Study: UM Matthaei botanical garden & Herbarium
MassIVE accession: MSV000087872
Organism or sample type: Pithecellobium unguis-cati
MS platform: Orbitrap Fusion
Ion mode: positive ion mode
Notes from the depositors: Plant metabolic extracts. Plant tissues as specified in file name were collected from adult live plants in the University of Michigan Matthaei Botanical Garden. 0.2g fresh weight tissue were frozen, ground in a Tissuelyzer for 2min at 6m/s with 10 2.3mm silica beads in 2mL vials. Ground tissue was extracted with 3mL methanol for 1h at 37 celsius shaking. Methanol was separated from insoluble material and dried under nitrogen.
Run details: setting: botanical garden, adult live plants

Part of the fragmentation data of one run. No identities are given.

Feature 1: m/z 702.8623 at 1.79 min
90.9770	67
158.9640	132
226.9513	999
294.9390	53
362.9259	188
430.9144	49

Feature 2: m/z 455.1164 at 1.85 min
146.0814	431
164.9299	87
231.1820	46
335.0940	74
347.1128	74
363.3604	53
455.1141	999

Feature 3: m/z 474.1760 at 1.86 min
128.0503	32
146.0810	266
196.7979	41
242.7217	38
285.1092	47
311.0884	36
329.1011	320
347.1125	999
365.1234	123
415.0721	49
453.9069	36
474.1765	127

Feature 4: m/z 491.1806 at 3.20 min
98.9763	22
158.9962	120
177.0068	96
265.1107	123
283.1223	105
301.1335	28
307.1214	401
325.1320	999
343.1426	301
385.1539	56
397.1536	30
445.1732	135
463.1856	193
491.1799	818

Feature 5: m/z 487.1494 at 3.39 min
104.9809	39
153.0178	63
158.9958	42
219.0133	43
243.0627	58
272.9163	44
279.0896	85
303.0905	331
321.1011	696
325.1382	54
339.1120	253
441.1423	999
487.1433	122

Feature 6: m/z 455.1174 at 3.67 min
151.0387	342
153.0190	451
167.0706	250
168.0733	256
179.1545	207
329.0824	999
393.1108	287

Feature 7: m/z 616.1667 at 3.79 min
80.9749	41
139.0387	50
146.0811	999
151.0384	217
153.0181	80
163.0390	256
301.0709	601
319.0813	446
321.0605	63
336.2688	113
336.3088	80
471.0957	78
529.8387	43

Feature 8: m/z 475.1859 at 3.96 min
144.9807	50
147.0439	22
158.9967	102
162.9908	30
177.0066	48
205.0021	109
219.0162	25
223.0107	38
265.0227	119
267.1255	68
280.1046	32
283.0314	30
285.1371	118
290.0890	23
309.1371	999
313.1312	31
327.1477	557
350.1628	29
369.1583	198
411.1667	21
429.1791	210
447.1903	104
475.1852	587

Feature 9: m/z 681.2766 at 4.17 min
140.0701	58
204.0653	69
206.0811	48
259.1077	31
285.1241	22
301.1180	456
303.1333	37
313.1177	58
319.1286	999
329.1129	31
337.1391	170
345.1432	45

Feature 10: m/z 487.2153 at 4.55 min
185.0420	94
324.0236	22
325.0315	143
335.0954	6
487.2130	999

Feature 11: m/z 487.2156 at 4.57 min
185.0419	119
324.0231	41
325.0314	249
355.1711	11
487.2090	999

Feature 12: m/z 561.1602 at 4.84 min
63.9864	14
67.0418	18
82.9087	18
83.0438	16
85.0287	17
249.0510	41
267.0622	34
283.1148	21
292.0929	18
317.0840	256
326.0237	21
335.0946	122
336.3024	34
336.3354	33
339.3708	20
353.7668	23
359.7553	20
363.2271	21
453.0986	88
517.1659	40
549.2635	23
561.1570	999

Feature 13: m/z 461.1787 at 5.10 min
158.9954	31
165.0905	21
177.0056	13
189.0900	12
203.0666	11
219.0167	24
219.0614	25
234.0861	412
235.0925	37
237.0273	11
247.0930	12
249.0723	22
265.0203	10
299.0902	22
315.0466	15
355.1757	12
413.1535	16
415.1995	468
433.2105	310
443.2823	12
461.1754	999

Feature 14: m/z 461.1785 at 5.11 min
95.9898	25
109.1007	33
165.0902	47
211.1306	36
229.1425	44
234.0631	32
234.0860	505
336.3519	47
415.1979	219
433.2088	168
436.7060	29
444.4802	27
461.1754	999

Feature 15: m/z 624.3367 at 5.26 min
82.8666	19
127.9610	25
336.3477	26
336.3826	36
336.4165	40
377.2300	27
414.2088	165
510.2674	120
519.6836	27
624.3353	999

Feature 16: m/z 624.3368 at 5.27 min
59.9284	14
245.1584	15
300.1412	22
336.3815	26
336.4134	21
341.2815	19
353.2769	21
368.2790	18
414.2098	195
510.2682	154
624.3352	999

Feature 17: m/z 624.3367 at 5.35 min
82.8966	19
199.2545	17
336.1750	19
336.3426	26
348.2142	60
402.7144	19
414.2097	228
510.2661	120
624.3350	999

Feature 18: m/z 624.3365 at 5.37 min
86.0595	12
86.9163	13
149.8882	13
228.0221	14
233.7328	14
256.1705	12
284.9468	15
336.3643	19
336.3991	27
377.2285	17
414.2096	193
510.2674	155
624.3352	999

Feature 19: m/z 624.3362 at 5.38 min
62.0304	21
123.8694	24
229.9694	26
336.3975	42
366.8165	23
372.4185	27
377.2299	27
414.2088	239
444.2685	34
510.2669	219
549.4825	31
624.3355	999

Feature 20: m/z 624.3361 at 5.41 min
56.9818	12
69.9177	12
155.1219	17
201.0494	17
223.8176	15
329.3601	14
329.4019	14
348.2143	31
377.2319	19
414.2096	262
444.2727	25
456.4336	16
510.2680	188
624.3351	999

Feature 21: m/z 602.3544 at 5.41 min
86.0605	304
115.0756	23
116.1073	94
193.1219	36
308.2214	44
326.2324	999
422.2894	28
440.2996	33
488.2855	201
602.3502	21

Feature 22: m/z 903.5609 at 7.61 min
66.9994	22
173.0203	28
349.7238	28
453.3467	31
480.2875	30
503.2411	155
515.2438	36
521.2549	74
531.2379	51
537.2489	312
537.9716	31
538.2565	314
547.2337	124
565.2445	476
581.2751	133
589.2458	42
591.2591	186
592.2633	34
593.2452	67
606.2452	67
607.2538	499
609.2717	94
624.2563	200
625.2648	999
661.3011	42
670.5187	50
746.2495	47
825.5197	49
885.5544	217
903.5579	568

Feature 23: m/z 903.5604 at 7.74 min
69.0703	23
81.0703	27
494.2675	23
503.2445	151
515.2411	21
520.2441	33
521.2572	97
531.2400	74
537.2496	283
538.2572	311
547.2316	130
549.2501	28
559.2333	42
564.2393	29
565.2438	454
566.2483	21
575.2578	54
579.2654	25
581.2753	124
589.2430	43
591.2604	213
593.2399	68
606.2434	134
607.2545	491
608.2616	22
609.2682	101
623.2462	34
624.2545	209
625.2651	999
661.3008	44
825.5309	39
853.5215	30
885.5499	276
903.5596	578

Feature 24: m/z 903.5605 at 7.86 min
503.2434	146
515.2424	33
520.2497	23
521.2548	81
531.2408	51
537.2491	280
538.2569	300
546.2227	30
547.2328	140
549.2483	33
559.2321	43
564.2338	37
565.2436	445
566.2477	28
575.2501	33
579.2590	20
581.2780	113
589.2453	34
591.2588	205
592.2611	22
593.2459	74
597.2715	27
606.2455	121
607.2542	501
608.2594	48
609.2707	106
623.2504	34
624.2551	217
625.2646	999
661.3007	35
799.5532	20
825.5322	36
885.5524	250
903.5599	593

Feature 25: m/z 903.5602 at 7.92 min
69.0705	24
503.2434	180
515.2430	24
519.2360	30
520.2453	21
521.2572	85
531.2408	63
533.2555	20
537.2500	297
538.2569	330
546.2240	20
547.2312	156
549.2502	36
559.2317	24
564.2281	37
565.2433	390
566.2491	23
575.2596	35
579.2605	39
581.2753	120
589.2457	28
591.2588	176
592.2724	37
593.2399	71
597.2653	21
606.2453	108
607.2542	473
608.2587	25
609.2718	97
624.2558	235
625.2650	999
661.3004	29
816.5512	20
825.5199	49
885.5509	253
903.5593	544

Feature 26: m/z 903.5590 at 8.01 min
177.0880	189
191.1065	196
207.0987	176
223.1292	69
253.1404	158
283.1505	49
329.1924	49
503.2451	182
515.2425	35
519.2370	37
520.2463	46
521.2532	100
531.2363	65
537.2495	314
538.2574	345
547.2327	143
564.2310	46
565.2438	431
566.2492	36
575.2352	35
581.2751	109
589.2466	34
591.2596	202
592.2603	41
593.2429	80
606.2448	102
607.2539	452
608.2578	48
609.2722	98
624.2554	199
625.2647	999
645.3381	41
825.5303	51
870.5621	42
885.5492	245
903.5592	523

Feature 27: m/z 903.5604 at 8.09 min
503.2439	160
515.2450	23
519.2386	31
520.2469	34
521.2549	65
531.2388	72
533.2520	24
537.2491	300
538.2573	305
547.2320	146
549.2463	39
559.2328	30
564.2363	26
565.2440	434
566.2496	34
575.2661	45
579.2587	26
581.2766	114
589.2417	27
591.2604	178
592.2734	39
593.2447	89
597.2692	37
606.2439	93
607.2541	437
608.2626	34
609.2700	93
623.2540	31
624.2568	209
625.2647	999
661.3010	29
799.5444	30
825.5247	35
870.5668	56
885.5508	254
903.5596	504

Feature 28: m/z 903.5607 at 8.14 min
503.2442	153
515.2415	36
519.2373	35
520.2477	51
521.2552	114
531.2394	80
533.2538	21
537.2492	308
538.2573	366
547.2325	140
548.2432	31
549.2471	43
559.2325	30
564.2321	40
565.2441	449
566.2482	31
575.2302	48
581.2760	102
589.2437	24
591.2609	193
592.2673	58
593.2430	89
606.2455	110
607.2543	462
608.2628	40
609.2689	97
623.2537	22
624.2550	217
625.2651	999
661.2995	37
799.5522	21
816.5530	23
825.5277	38
870.5643	74
885.5507	270
903.5598	515

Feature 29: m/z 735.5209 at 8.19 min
59.0499	53
131.1067	66
177.0882	815
179.1038	22
184.0732	33
193.1195	738
207.0988	208
209.1506	25
223.1300	999
239.1612	68
253.1405	301
267.1560	30
269.1717	184
309.2026	22
339.2129	27
369.2249	21

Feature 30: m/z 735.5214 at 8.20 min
59.0499	41
131.1067	65
177.0882	761
184.0743	21
193.1195	660
207.0987	218
209.1505	36
223.1299	999
239.1609	65
253.1402	245
267.1551	33
269.1716	141
297.1676	20
309.2045	22
339.2130	29
369.2239	22
